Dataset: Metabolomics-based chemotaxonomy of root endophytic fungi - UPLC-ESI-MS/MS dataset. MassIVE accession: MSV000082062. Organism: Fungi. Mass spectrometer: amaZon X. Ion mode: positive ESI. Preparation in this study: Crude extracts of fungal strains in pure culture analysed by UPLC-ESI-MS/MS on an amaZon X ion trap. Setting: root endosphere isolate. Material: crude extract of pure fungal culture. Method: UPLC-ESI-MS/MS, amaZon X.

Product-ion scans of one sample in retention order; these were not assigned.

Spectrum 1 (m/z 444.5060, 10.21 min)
peak_list = [
    (166.024, 0.02),
    (212.001, 0.02),
    (220.124, 0.02),
    (237.082, 0.18),
    (329.217, 1.00),
    (330.219, 0.25),
    (331.200, 0.03),
    (355.199, 0.06),
    (356.210, 0.03),
    (373.189, 0.15),
    (374.275, 0.03),
    (427.359, 0.03)
]

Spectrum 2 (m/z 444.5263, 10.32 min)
peak_list = [
    (186.132, 0.05),
    (187.150, 0.02),
    (188.174, 0.03),
    (236.015, 0.04),
    (237.054, 0.16),
    (283.251, 0.03),
    (319.181, 0.05),
    (321.178, 0.03),
    (329.203, 1.00),
    (330.261, 0.13),
    (331.212, 0.03),
    (355.238, 0.03),
    (358.098, 0.03),
    (373.274, 0.12),
    (374.226, 0.05),
    (380.019, 0.03),
    (384.068, 0.03),
    (385.049, 0.03),
    (407.292, 0.05),
    (408.224, 0.04),
    (409.370, 0.03),
    (412.711, 0.02),
    (414.178, 0.03),
    (424.369, 0.03),
    (425.297, 0.29),
    (426.327, 0.14),
    (427.227, 0.16),
    (428.148, 0.04)
]

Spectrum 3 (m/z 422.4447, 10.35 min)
peak_list = [
    (170.100, 0.83),
    (170.968, 0.07),
    (183.075, 0.05),
    (184.125, 0.06),
    (189.168, 0.05),
    (194.098, 0.05),
    (198.072, 1.00),
    (199.089, 0.07),
    (207.179, 0.05),
    (216.089, 0.04),
    (219.099, 0.04),
    (263.062, 0.06),
    (279.142, 0.04),
    (321.076, 0.10),
    (324.355, 0.07),
    (332.883, 0.04),
    (333.203, 0.13),
    (335.175, 0.04),
    (346.287, 0.06),
    (361.160, 0.04),
    (363.260, 0.08),
    (365.280, 0.04),
    (375.146, 0.05),
    (398.834, 0.04),
    (403.273, 0.15),
    (404.173, 0.13),
    (405.193, 0.14),
    (406.155, 0.11)
]

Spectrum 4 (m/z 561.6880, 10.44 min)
peak_list = [
    (275.274, 0.09),
    (291.188, 0.10),
    (303.261, 0.09),
    (304.244, 0.13),
    (307.186, 0.13),
    (320.178, 0.09),
    (333.201, 0.08),
    (391.202, 0.14),
    (400.321, 0.13),
    (403.210, 0.11),
    (405.333, 0.12),
    (413.391, 0.10),
    (417.438, 0.18),
    (419.420, 0.11),
    (427.286, 0.12),
    (428.436, 0.09),
    (431.443, 0.52),
    (433.367, 0.25),
    (434.410, 0.15),
    (435.246, 0.09),
    (445.386, 0.21),
    (449.376, 0.33),
    (450.380, 0.11),
    (507.479, 0.10),
    (525.431, 1.00),
    (526.452, 0.31),
    (543.462, 0.70),
    (544.279, 0.21)
]

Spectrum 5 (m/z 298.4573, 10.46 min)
peak_list = [
    (107.116, 0.09),
    (120.084, 0.22),
    (168.084, 0.09),
    (170.991, 0.16),
    (186.209, 0.17),
    (200.109, 0.55),
    (210.960, 0.15),
    (219.147, 0.10),
    (223.083, 0.10),
    (224.959, 0.14),
    (233.115, 0.07),
    (239.053, 0.30),
    (251.866, 0.20),
    (253.272, 0.12),
    (260.958, 0.03),
    (263.266, 0.13),
    (269.333, 0.08),
    (277.148, 0.06),
    (278.143, 0.45),
    (278.337, 0.17),
    (279.130, 1.00),
    (280.113, 0.09),
    (280.307, 0.08),
    (281.271, 0.09),
    (282.239, 0.07),
    (284.085, 0.11)
]

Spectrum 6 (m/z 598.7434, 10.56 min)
peak_list = [
    (527.481, 0.03),
    (544.431, 0.27),
    (545.453, 0.18),
    (546.453, 0.02),
    (562.431, 0.98),
    (563.390, 0.38),
    (564.440, 0.04),
    (580.371, 1.00),
    (581.358, 0.25)
]

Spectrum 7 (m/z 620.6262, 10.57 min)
peak_list = [
    (235.203, 0.13),
    (281.172, 0.06),
    (289.116, 0.04),
    (306.204, 0.06),
    (343.991, 0.03),
    (345.313, 0.04),
    (347.212, 0.70),
    (348.267, 0.10),
    (362.278, 0.15),
    (363.223, 0.09),
    (370.085, 0.06),
    (380.257, 1.00),
    (381.166, 0.14),
    (382.238, 0.04),
    (390.179, 0.34),
    (391.208, 0.14),
    (408.196, 0.07),
    (481.464, 0.05),
    (499.193, 0.05),
    (499.434, 0.06),
    (572.147, 0.05),
    (574.332, 0.05),
    (601.264, 0.03),
    (601.452, 0.06),
    (602.377, 1.00),
    (603.354, 0.38),
    (604.343, 0.11),
    (610.178, 0.03)
]

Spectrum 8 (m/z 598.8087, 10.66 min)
peak_list = [
    (340.232, 0.03),
    (456.284, 0.03),
    (474.252, 0.04),
    (544.402, 0.25),
    (545.385, 0.15),
    (546.396, 0.08),
    (562.439, 0.96),
    (563.417, 0.43),
    (564.413, 0.07),
    (580.390, 1.00),
    (580.963, 0.04),
    (581.377, 0.30),
    (582.324, 0.03)
]

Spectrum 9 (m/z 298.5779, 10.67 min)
peak_list = [
    (114.147, 0.12),
    (198.116, 0.32),
    (209.085, 0.22),
    (230.959, 0.07),
    (242.209, 0.04),
    (251.178, 0.06),
    (258.115, 0.03),
    (268.022, 0.11),
    (269.147, 0.16),
    (270.238, 0.80),
    (271.115, 0.08),
    (277.221, 0.16),
    (279.197, 1.00),
    (280.229, 0.82),
    (281.114, 0.05),
    (282.167, 0.32),
    (296.721, 0.14)
]

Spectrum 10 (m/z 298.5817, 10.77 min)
peak_list = [
    (181.147, 0.21),
    (182.990, 0.04),
    (189.240, 0.05),
    (214.959, 0.05),
    (244.084, 0.18),
    (261.083, 0.07),
    (263.145, 0.06),
    (268.147, 0.12),
    (279.119, 1.00),
    (280.147, 0.17),
    (282.272, 0.33)
]

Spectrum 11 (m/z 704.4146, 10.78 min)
peak_list = [
    (237.085, 0.09),
    (259.175, 0.08),
    (287.102, 0.47),
    (342.153, 0.07),
    (344.100, 0.84),
    (345.027, 0.12),
    (369.158, 0.10),
    (370.182, 0.16),
    (412.155, 0.37),
    (413.211, 0.13),
    (414.229, 0.38),
    (445.085, 0.06),
    (456.187, 0.66),
    (457.106, 0.07),
    (458.164, 0.37),
    (459.195, 0.11),
    (472.174, 0.89),
    (473.154, 0.64),
    (474.174, 1.00),
    (475.195, 0.10),
    (540.168, 0.23),
    (542.200, 0.12),
    (572.172, 0.18),
    (573.195, 0.06),
    (586.189, 0.25),
    (587.191, 0.08),
    (600.140, 0.22),
    (601.196, 0.07)
]

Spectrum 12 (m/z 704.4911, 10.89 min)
peak_list = [
    (237.109, 0.19),
    (259.155, 0.13),
    (287.105, 0.65),
    (288.140, 0.09),
    (341.234, 0.09),
    (344.118, 0.93),
    (345.135, 0.13),
    (369.261, 0.09),
    (370.219, 0.32),
    (371.234, 0.09),
    (412.227, 0.39),
    (414.227, 0.57),
    (415.217, 0.13),
    (445.197, 0.11),
    (456.196, 0.87),
    (457.200, 0.22),
    (458.188, 0.40),
    (472.159, 0.78),
    (473.171, 1.00),
    (474.201, 0.62),
    (475.182, 0.10),
    (516.214, 0.10),
    (540.263, 0.11),
    (542.199, 0.12),
    (558.169, 0.08),
    (586.211, 0.20),
    (600.205, 0.23),
    (601.178, 0.09)
]
